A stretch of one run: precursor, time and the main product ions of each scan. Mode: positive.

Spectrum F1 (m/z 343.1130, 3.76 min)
MZ,RelativeIntensity
105.037,100
163.081,52
149.064,25
283.034,25
181.054,25
215.029,18
230.078,13
285.074,12
239.009,11
267.063,10

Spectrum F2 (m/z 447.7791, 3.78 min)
MZ,RelativeIntensity
133.090,100
89.062,91
233.084,81
234.089,66
235.092,59
177.118,50
149.064,31
277.104,23
144.082,21
230.077,20

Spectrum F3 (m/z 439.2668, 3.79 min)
MZ,RelativeIntensity
233.085,100
133.089,12
89.062,11
231.106,10
437.265,9
247.093,5
105.037,4
283.033,4
177.118,3
102.071,3

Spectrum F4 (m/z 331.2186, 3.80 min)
MZ,RelativeIntensity
149.064,100
331.219,88
105.036,39
215.031,9
150.068,9
329.205,8
285.074,6
230.077,5
197.019,5
267.063,4

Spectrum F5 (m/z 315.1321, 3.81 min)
MZ,RelativeIntensity
149.064,100
105.036,41
150.068,10
106.040,4

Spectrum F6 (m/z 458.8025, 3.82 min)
MZ,RelativeIntensity
251.169,100
233.086,34
133.089,29
89.062,27
177.117,11
102.071,9
252.175,9
249.155,8
247.066,6
233.124,5

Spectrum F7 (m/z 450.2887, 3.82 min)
MZ,RelativeIntensity
89.062,100
133.090,73
177.118,29
73.031,26
102.071,25
124.085,16
149.064,16
251.169,16
233.084,14
80.057,14

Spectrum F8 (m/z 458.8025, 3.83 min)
MZ,RelativeIntensity
251.169,100
233.085,54
89.062,38
133.090,32
249.155,15
177.118,13
252.174,10
87.047,8
105.036,7
124.086,6

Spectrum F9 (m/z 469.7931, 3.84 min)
MZ,RelativeIntensity
133.089,100
89.062,96
467.275,63
177.117,41
261.115,30
144.081,22
285.071,19
233.082,17
447.249,16
468.281,16

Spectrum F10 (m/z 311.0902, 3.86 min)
MZ,RelativeIntensity
156.081,100
156.016,41
108.047,37
92.052,20
311.091,18
245.111,12
154.066,11
218.030,8
173.063,8
155.073,8

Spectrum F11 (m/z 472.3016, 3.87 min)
MZ,RelativeIntensity
89.062,100
133.090,88
233.083,40
102.070,24
177.117,23
265.149,17
124.085,16
87.046,16
469.258,16
285.073,16

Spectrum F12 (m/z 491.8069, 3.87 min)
MZ,RelativeIntensity
133.090,100
89.062,79
177.117,58
144.081,28
124.085,15
233.087,14
102.071,13
221.145,13
166.096,12
469.269,11

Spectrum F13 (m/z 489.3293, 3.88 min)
MZ,RelativeIntensity
133.090,100
89.062,77
177.117,62
144.081,22
124.084,20
233.084,18
277.109,16
469.265,13
221.143,13
166.094,12

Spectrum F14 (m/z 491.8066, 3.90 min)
MZ,RelativeIntensity
133.090,100
89.062,70
177.116,22
233.086,21
285.073,16
107.053,15
102.069,14
144.081,14
249.156,13
221.145,13

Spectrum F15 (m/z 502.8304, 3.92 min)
MZ,RelativeIntensity
133.090,100
89.062,66
177.118,38
124.085,25
102.070,22
277.113,20
233.084,15
155.104,13
80.058,12
87.046,12

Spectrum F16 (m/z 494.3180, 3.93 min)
MZ,RelativeIntensity
89.062,100
133.089,76
285.072,42
124.084,37
102.070,34
177.118,34
80.057,31
233.086,29
491.273,25
267.166,22

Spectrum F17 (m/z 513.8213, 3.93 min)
MZ,RelativeIntensity
133.090,100
89.063,94
177.116,51
144.082,24
221.145,21
277.110,18
102.070,17
124.085,15
166.095,15
305.146,14

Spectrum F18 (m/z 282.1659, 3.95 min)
MZ,RelativeIntensity
107.052,100
133.069,70
147.085,42
161.101,15
187.118,14
105.072,11
145.069,10
108.056,9
134.073,9
121.068,8

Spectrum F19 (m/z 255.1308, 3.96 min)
MZ,RelativeIntensity
149.064,100
105.037,85
121.033,38
169.090,25
151.079,25
123.084,23
155.112,19
95.088,17
141.095,16
95.053,16

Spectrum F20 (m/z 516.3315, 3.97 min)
MZ,RelativeIntensity
133.090,100
89.063,96
305.144,73
177.117,33
102.070,30
307.164,19
87.047,18
73.031,18
306.149,17
233.083,14

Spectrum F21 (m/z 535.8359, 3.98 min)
MZ,RelativeIntensity
133.090,100
89.062,70
177.119,41
124.085,24
325.136,20
102.071,17
144.082,14
87.046,11
155.106,11
80.057,10

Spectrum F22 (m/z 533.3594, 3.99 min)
MZ,RelativeIntensity
133.090,100
89.062,69
177.118,47
325.136,29
321.178,23
102.071,22
233.087,19
144.081,17
277.146,15
277.105,15

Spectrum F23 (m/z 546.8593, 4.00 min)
MZ,RelativeIntensity
337.116,100
133.090,56
89.063,42
177.117,20
338.119,19
233.086,17
124.085,8
102.071,7
545.306,6
335.194,6

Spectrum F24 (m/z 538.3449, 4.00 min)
MZ,RelativeIntensity
133.091,100
89.062,67
177.118,30
124.086,27
102.071,24
535.309,24
80.057,17
325.137,17
87.046,15
155.105,15

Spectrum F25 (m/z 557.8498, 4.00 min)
MZ,RelativeIntensity
133.090,100
89.062,70
177.118,41
144.082,22
277.106,20
124.084,17
102.072,16
166.096,13
221.146,12
349.176,10

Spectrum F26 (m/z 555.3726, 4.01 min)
MZ,RelativeIntensity
133.090,100
89.062,70
177.117,52
325.117,26
144.083,23
277.105,23
553.351,17
124.085,15
553.315,15
166.096,13

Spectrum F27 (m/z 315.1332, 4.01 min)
MZ,RelativeIntensity
149.064,100
105.036,38
107.052,13
150.067,7
133.069,4

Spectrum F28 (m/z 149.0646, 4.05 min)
MZ,RelativeIntensity
105.038,100
95.052,30
77.041,19
149.065,14
106.043,9

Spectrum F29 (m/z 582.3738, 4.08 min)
MZ,RelativeIntensity
133.090,100
89.063,70
267.165,41
102.071,34
177.118,30
337.116,29
124.085,23
87.046,19
579.334,15
181.055,14

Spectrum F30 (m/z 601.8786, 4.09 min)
MZ,RelativeIntensity
133.090,100
89.063,51
177.118,40
102.070,22
124.084,20
289.113,18
146.099,12
144.082,10
87.047,9
337.115,9

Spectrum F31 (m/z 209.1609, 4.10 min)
MZ,RelativeIntensity
105.037,100
149.065,40
95.052,12
77.041,5
106.041,4
149.101,4

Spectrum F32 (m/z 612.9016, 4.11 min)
MZ,RelativeIntensity
133.090,100
89.062,64
177.118,45
283.179,23
107.052,21
611.350,19
102.071,19
155.104,12
221.146,12
124.085,11

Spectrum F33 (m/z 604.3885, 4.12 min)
MZ,RelativeIntensity
133.089,100
89.062,66
177.118,41
124.086,28
102.070,24
155.103,21
291.165,20
337.117,16
87.046,14
365.146,12

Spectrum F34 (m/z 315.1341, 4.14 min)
MZ,RelativeIntensity
149.065,100
105.037,37
107.052,29
133.069,21
150.069,8
106.040,3

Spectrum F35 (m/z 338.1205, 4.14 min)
MZ,RelativeIntensity
336.200,100
167.077,83
149.063,82
338.119,80
215.031,80
335.192,66
197.020,53
105.038,48
135.088,42
107.053,41

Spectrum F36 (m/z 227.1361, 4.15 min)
MZ,RelativeIntensity
149.066,100
105.037,97
135.122,53
93.073,48
95.089,46
145.106,39
107.089,33
163.118,31
95.051,30
105.073,24

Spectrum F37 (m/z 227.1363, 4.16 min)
MZ,RelativeIntensity
105.037,100
149.065,83
95.088,44
163.118,42
145.106,36
107.089,35
93.073,32
172.106,31
135.122,30
95.052,24

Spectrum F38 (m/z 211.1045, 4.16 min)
MZ,RelativeIntensity
105.037,100
149.065,44
95.053,11
106.042,7
77.042,6
150.069,4

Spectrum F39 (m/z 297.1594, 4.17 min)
MZ,RelativeIntensity
133.070,100
107.052,52
215.030,43
192.182,33
122.101,28
109.068,28
295.199,22
197.019,22
211.082,17
133.105,16

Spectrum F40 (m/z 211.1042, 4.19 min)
MZ,RelativeIntensity
105.037,100
149.065,50
95.052,11
106.041,7
77.042,7
150.069,3

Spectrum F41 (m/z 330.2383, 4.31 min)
MZ,RelativeIntensity
149.064,100
105.037,23
209.124,22
125.064,8
150.068,7
127.115,5
191.113,5
163.116,4
210.128,3
277.188,3

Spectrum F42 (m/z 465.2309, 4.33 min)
MZ,RelativeIntensity
465.234,100
204.050,60
156.016,36
124.091,33
169.129,20
463.282,20
279.101,20
125.101,18
463.243,17
167.074,11

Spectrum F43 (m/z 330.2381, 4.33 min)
MZ,RelativeIntensity
149.064,100
209.124,42
105.037,23
125.064,14
191.113,9
163.117,8
150.067,7
181.129,6
127.116,6
210.126,6

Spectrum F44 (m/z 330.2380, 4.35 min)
MZ,RelativeIntensity
149.064,100
209.124,54
105.037,26
125.064,24
191.112,13
163.117,12
127.116,9
181.128,8
150.068,7
295.199,6

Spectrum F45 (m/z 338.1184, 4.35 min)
MZ,RelativeIntensity
336.198,100
335.193,40
215.029,9
197.018,8
338.117,7
167.076,5
135.085,5
153.096,5
149.102,4
105.039,4

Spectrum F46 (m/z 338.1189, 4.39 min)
MZ,RelativeIntensity
167.074,100
336.196,75
335.195,31
149.064,16
338.118,16
273.111,13
336.233,13
105.036,13
215.029,12
155.113,12

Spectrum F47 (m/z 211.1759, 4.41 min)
MZ,RelativeIntensity
105.037,100
149.064,54
135.121,19
107.089,13
95.052,12
133.105,10
119.089,7
93.072,7
77.041,7
91.058,6

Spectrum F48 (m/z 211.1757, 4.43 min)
MZ,RelativeIntensity
105.036,100
149.064,45
135.120,13
95.051,11
107.088,10
133.105,8
93.072,7
106.040,7
105.073,6
77.040,6

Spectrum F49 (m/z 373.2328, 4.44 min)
MZ,RelativeIntensity
105.037,100
258.110,97
215.029,91
197.019,53
244.131,42
149.065,36
267.134,35
253.134,30
313.107,28
179.007,25

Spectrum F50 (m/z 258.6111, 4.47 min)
MZ,RelativeIntensity
105.036,100
163.080,40
215.029,38
197.018,21
179.006,12
106.040,9
164.084,4
160.995,4
216.034,4
95.051,4

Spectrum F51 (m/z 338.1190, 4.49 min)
MZ,RelativeIntensity
167.077,100
105.035,90
215.029,71
338.121,62
336.194,54
219.068,43
197.019,40
335.196,35
135.082,33
149.068,30

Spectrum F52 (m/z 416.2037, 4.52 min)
MZ,RelativeIntensity
149.064,100
296.108,67
105.036,62
313.105,33
215.029,28
197.019,26
258.109,23
295.094,18
399.124,16
179.006,15

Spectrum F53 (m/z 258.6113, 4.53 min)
MZ,RelativeIntensity
105.036,100
215.029,58
197.018,39
163.080,34
179.007,22
160.996,10
106.040,10
216.032,5
95.051,5
211.033,4

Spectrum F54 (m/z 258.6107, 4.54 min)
MZ,RelativeIntensity
105.036,100
215.029,55
197.018,39
163.080,35
179.007,22
160.996,8
106.040,8
95.051,5
164.083,4
216.032,4

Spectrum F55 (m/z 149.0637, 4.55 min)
MZ,RelativeIntensity
105.037,100
95.051,36
149.063,16
77.041,16
106.039,4
91.056,3
96.055,3

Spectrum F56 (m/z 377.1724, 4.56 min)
MZ,RelativeIntensity
258.109,100
215.029,35
105.036,31
313.105,25
197.018,23
295.094,18
179.007,11
209.075,8
259.112,6
191.064,5

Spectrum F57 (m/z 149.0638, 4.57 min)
MZ,RelativeIntensity
105.037,100
95.051,38
77.041,21
149.063,14
106.041,10

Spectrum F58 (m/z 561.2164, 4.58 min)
MZ,RelativeIntensity
323.089,100
341.100,68
313.105,45
215.028,32
295.094,30
197.018,21
324.094,16
342.104,10
179.006,8
261.116,8

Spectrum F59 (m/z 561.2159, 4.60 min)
MZ,RelativeIntensity
323.089,100
341.101,72
313.105,42
295.094,35
215.029,31
197.018,20
324.094,15
179.007,12
342.103,12
261.117,8

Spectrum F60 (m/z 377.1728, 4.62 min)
MZ,RelativeIntensity
258.109,100
215.029,68
295.094,52
197.018,42
313.105,29
197.089,23
179.007,22
105.036,22
206.094,11
191.064,11

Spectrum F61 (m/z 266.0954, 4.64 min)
MZ,RelativeIntensity
150.989,100
105.036,46
169.000,38
212.990,32
253.024,29
209.032,28
148.994,9
95.051,9
163.079,8
146.979,7

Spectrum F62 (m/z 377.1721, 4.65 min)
MZ,RelativeIntensity
258.109,100
215.029,70
295.093,51
197.018,43
313.104,27
179.007,24
105.036,23
197.089,22
206.094,13
209.074,12

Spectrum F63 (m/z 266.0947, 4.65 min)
MZ,RelativeIntensity
150.988,100
105.036,56
168.999,38
209.031,35
253.022,30
212.991,29
148.993,17
215.030,14
231.005,11
191.021,11

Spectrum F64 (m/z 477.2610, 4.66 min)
MZ,RelativeIntensity
163.080,100
239.134,34
105.036,19
164.083,12
117.094,10
240.138,5

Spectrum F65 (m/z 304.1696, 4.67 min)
MZ,RelativeIntensity
215.028,100
197.017,61
287.124,55
269.112,41
247.092,41
105.037,26
179.004,25
229.079,19
191.064,18
231.096,15

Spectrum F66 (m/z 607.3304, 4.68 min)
MZ,RelativeIntensity
387.215,100
369.204,40
388.218,20
351.194,9
370.207,8
287.124,8
366.150,7
247.091,6
269.113,6
607.331,6

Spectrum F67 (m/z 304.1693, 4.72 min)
MZ,RelativeIntensity
215.028,100
197.016,52
247.092,51
179.006,41
287.122,40
105.036,39
269.113,37
271.128,17
229.079,16
209.075,14

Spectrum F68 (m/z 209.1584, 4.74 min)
MZ,RelativeIntensity
105.036,100
149.063,38
95.052,10
77.040,8
106.042,3
93.071,3
123.081,3

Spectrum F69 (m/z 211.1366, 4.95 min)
MZ,RelativeIntensity
105.035,100
149.062,48
95.051,15
106.037,5
77.040,4
79.056,4
150.067,4
105.071,3

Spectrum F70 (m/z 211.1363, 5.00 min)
MZ,RelativeIntensity
105.035,100
149.062,44
95.049,15
106.038,8
77.039,7
91.055,5
82.990,5
105.071,4
150.066,3
83.051,3

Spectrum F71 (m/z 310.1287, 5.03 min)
MZ,RelativeIntensity
166.959,100
116.018,31
118.034,24
71.014,13
100.023,11
184.969,8
167.961,4
168.955,4

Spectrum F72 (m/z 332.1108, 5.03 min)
MZ,RelativeIntensity
149.062,100
140.016,30
177.032,25
105.035,20
150.065,10
332.111,4

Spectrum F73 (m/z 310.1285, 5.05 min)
MZ,RelativeIntensity
166.958,100
116.018,31
118.034,19
100.022,12
71.014,11
184.969,7
168.956,4

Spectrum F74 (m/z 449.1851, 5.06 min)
MZ,RelativeIntensity
449.185,100
333.099,23
447.277,3
334.104,3
447.247,3
233.083,2
125.098,2
227.133,2
241.147,1
259.160,1

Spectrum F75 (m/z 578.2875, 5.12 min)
MZ,RelativeIntensity
337.109,100
261.113,53
201.130,29
338.111,25
143.087,21
365.141,14
262.116,11
523.223,11
261.150,11
95.050,9

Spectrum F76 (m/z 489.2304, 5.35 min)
MZ,RelativeIntensity
105.070,100
119.050,14
249.113,13
106.073,9
121.065,8
111.044,4
277.181,3
129.056,3

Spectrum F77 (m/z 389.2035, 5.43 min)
MZ,RelativeIntensity
140.006,100
105.070,100
154.004,89
163.009,73
237.066,63
321.124,63
219.055,58
265.061,50
306.999,43
182.035,43

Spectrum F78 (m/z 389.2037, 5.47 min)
MZ,RelativeIntensity
105.070,100
121.064,32
220.135,29
237.064,25
219.056,23
140.007,22
204.044,19
321.122,17
163.009,17
154.002,16

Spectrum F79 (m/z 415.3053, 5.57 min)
MZ,RelativeIntensity
415.304,100
125.096,6
105.033,5
149.061,5
413.288,4
260.149,4
123.081,3
367.183,3
229.150,2
175.116,2

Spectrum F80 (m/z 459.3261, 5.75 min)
MZ,RelativeIntensity
459.327,100
457.312,22
105.032,5
457.259,5
163.073,4
149.059,4
105.069,3
209.156,3
124.999,3
201.164,3

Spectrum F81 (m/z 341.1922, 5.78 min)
MZ,RelativeIntensity
105.032,100
163.075,94
341.191,23
164.080,13
145.102,8
109.102,8
149.057,8
153.091,8
107.085,7
215.020,6

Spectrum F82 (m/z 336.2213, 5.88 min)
MZ,RelativeIntensity
336.222,100
294.242,61
105.033,50
215.024,33
150.062,32
276.230,26
149.053,23
295.244,23
285.064,23
109.098,22

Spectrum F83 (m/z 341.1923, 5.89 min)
MZ,RelativeIntensity
163.075,100
341.192,97
105.032,81
164.079,9
285.131,8
107.084,7
95.085,6
149.060,6
269.139,6
109.102,6

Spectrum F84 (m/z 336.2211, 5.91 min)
MZ,RelativeIntensity
89.023,100
336.222,57
294.242,40
105.033,33
149.061,25
215.022,21
145.086,16
147.116,15
247.088,15
197.011,15

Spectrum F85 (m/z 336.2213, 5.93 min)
MZ,RelativeIntensity
294.240,100
336.221,62
89.024,47
276.229,41
93.069,39
296.256,34
105.033,31
150.063,31
107.084,30
247.083,29

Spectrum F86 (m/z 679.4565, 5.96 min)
MZ,RelativeIntensity
679.457,100
365.134,12
337.100,3
677.439,3
335.219,3
366.138,2
184.071,2
367.208,2
149.059,2
363.116,1

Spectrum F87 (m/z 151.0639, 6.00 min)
MZ,RelativeIntensity
105.034,100
95.048,32
77.038,24
149.059,19
106.037,16
96.051,4

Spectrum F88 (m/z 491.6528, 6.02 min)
MZ,RelativeIntensity
334.095,100
149.059,62
105.033,39
475.103,28
371.078,13
335.097,12
215.021,11
285.063,9
389.088,9
476.107,8

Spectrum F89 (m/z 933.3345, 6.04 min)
MZ,RelativeIntensity
619.220,100
620.224,35
637.231,11
621.222,10
469.044,8
638.234,4

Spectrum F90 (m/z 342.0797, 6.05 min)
MZ,RelativeIntensity
105.033,100
149.059,67
283.024,21
238.998,20
150.983,19
212.983,17
195.009,15
163.075,14
106.036,9
95.048,7

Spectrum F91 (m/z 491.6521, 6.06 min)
MZ,RelativeIntensity
334.094,100
149.059,64
105.032,42
475.103,29
371.078,12
335.097,12
215.021,11
389.088,9
285.062,9
476.106,8

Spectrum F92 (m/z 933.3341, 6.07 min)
MZ,RelativeIntensity
619.220,100
620.223,35
637.230,11
621.221,10
469.044,7
638.232,4

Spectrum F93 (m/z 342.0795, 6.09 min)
MZ,RelativeIntensity
105.032,100
149.058,59
163.074,17
150.983,17
238.997,16
283.023,15
212.983,15
195.008,10
168.994,7
106.035,7

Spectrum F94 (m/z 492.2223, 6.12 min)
MZ,RelativeIntensity
334.093,100
149.058,63
105.032,40
475.102,28
371.076,12
335.096,12
215.020,12
285.061,10
389.086,9
476.106,8

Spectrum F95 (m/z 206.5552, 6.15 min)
MZ,RelativeIntensity
105.033,100
197.010,78
178.999,45
160.989,26
95.047,16
77.038,15
198.015,10
106.037,8
184.003,6
180.006,6

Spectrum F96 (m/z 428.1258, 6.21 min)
MZ,RelativeIntensity
271.071,100
105.032,83
263.040,53
149.058,45
285.061,32
215.019,28
245.029,23
163.027,20
197.009,17
289.060,16

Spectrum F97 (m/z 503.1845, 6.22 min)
MZ,RelativeIntensity
149.058,100
105.032,14
150.061,10
193.082,5
282.080,5
99.042,4

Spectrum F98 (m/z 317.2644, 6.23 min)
MZ,RelativeIntensity
149.058,100
105.032,39
150.061,11
95.084,3

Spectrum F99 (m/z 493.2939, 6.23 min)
MZ,RelativeIntensity
334.094,100
149.058,97
373.222,78
105.032,77
355.212,52
326.160,30
475.098,23
215.021,22
371.076,20
285.060,20

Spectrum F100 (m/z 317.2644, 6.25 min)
MZ,RelativeIntensity
149.058,100
105.032,38
150.061,11
106.035,3

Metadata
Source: Homo sapiens
Acquired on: maXis
Preparation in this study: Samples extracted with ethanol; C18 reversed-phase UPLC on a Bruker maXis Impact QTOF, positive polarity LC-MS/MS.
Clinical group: healthy late preterm infant
Material: oral cavity swab
Method: C18 RP-UPLC maXis Impact positive mode
Tags: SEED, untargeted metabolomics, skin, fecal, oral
